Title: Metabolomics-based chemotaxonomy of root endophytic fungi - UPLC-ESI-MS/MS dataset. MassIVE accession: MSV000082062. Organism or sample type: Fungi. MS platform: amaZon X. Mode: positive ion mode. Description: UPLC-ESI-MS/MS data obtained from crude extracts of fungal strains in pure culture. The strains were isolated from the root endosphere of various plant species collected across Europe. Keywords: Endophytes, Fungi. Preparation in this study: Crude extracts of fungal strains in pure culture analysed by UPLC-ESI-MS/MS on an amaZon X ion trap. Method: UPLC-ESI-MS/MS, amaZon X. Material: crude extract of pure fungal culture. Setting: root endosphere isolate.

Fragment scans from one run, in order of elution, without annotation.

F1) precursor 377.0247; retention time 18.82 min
155.0832 (81), 157.0924 (92), 159.0733 (142), 171.0892 (151), 195.0738 (102), 197.0776 (168), 206.9656 (61), 209.1572 (90), 211.0852 (58), 223.0479 (61), 235.1576 (54), 249.1406 (209), 250.1768 (109), 251.1736 (999), 252.0382 (129), 293.1152 (72), 296.2010 (107), 318.9983 (62), 332.0222 (90), 357.2499 (69), 357.9458 (54), 358.2362 (57)

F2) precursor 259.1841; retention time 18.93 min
144.1213 (212), 147.0925 (153), 150.0855 (84), 159.1780 (99), 173.0861 (200), 173.9499 (999), 177.1161 (87), 187.0736 (118), 192.2405 (88), 200.0129 (97), 212.9823 (236), 221.0219 (131), 228.9934 (79), 231.0772 (88), 232.1807 (90), 234.8032 (73), 235.8083 (511), 239.0196 (110), 241.2429 (71), 241.8039 (208), 242.8910 (198), 250.7723 (98)

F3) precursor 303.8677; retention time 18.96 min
275.9453 (30), 276.8461 (50), 278.7911 (105), 280.7869 (999), 281.2438 (78), 281.9389 (74), 282.6902 (28), 283.1812 (66), 283.9522 (62), 284.1803 (31), 285.2238 (44), 285.7975 (22)

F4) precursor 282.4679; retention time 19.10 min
133.1168 (223), 137.1212 (133), 139.0236 (108), 149.1141 (175), 173.1500 (95), 177.1615 (187), 181.0420 (116), 186.8461 (103), 191.1689 (146), 197.1043 (111), 209.1154 (86), 211.0844 (243), 239.0199 (146), 241.8229 (174), 245.2397 (373), 247.1824 (580), 259.7943 (153), 263.1999 (318), 264.1149 (153), 265.2202 (999), 266.2448 (127), 279.9605 (124)

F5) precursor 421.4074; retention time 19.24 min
137.1781 (243), 159.1152 (272), 163.1984 (180), 175.0838 (193), 237.0650 (212), 243.1448 (193), 267.1295 (210), 269.1779 (222), 277.1882 (190), 296.2919 (282), 305.1469 (200), 307.2094 (416), 311.2277 (282), 333.2229 (254), 337.2443 (212), 347.2299 (229), 351.3441 (206), 365.2212 (243), 377.1754 (169), 387.3100 (300), 403.2299 (999), 403.3846 (316)

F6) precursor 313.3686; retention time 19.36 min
103.0640 (147), 117.1466 (146), 123.1442 (999), 148.9990 (185), 177.1155 (302), 187.0584 (260), 211.2093 (275), 228.1778 (217), 237.1468 (318), 239.0922 (358), 257.2908 (304), 258.1696 (331), 266.0526 (191), 267.8653 (174), 271.8030 (172), 290.9333 (222), 295.2080 (702), 295.6798 (153), 297.2605 (254), 302.1780 (149), 302.7717 (175), 310.8712 (149)

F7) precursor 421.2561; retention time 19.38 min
225.1683 (237), 239.2241 (324), 243.1051 (218), 251.2218 (163), 265.1321 (248), 277.1223 (241), 281.1991 (166), 283.1221 (192), 293.1124 (163), 294.1387 (243), 295.0860 (271), 307.1596 (368), 319.2430 (221), 321.2274 (276), 322.1360 (192), 323.2734 (307), 351.0542 (164), 365.2439 (256), 378.2261 (166), 397.8653 (180), 403.3592 (999), 404.3258 (364)
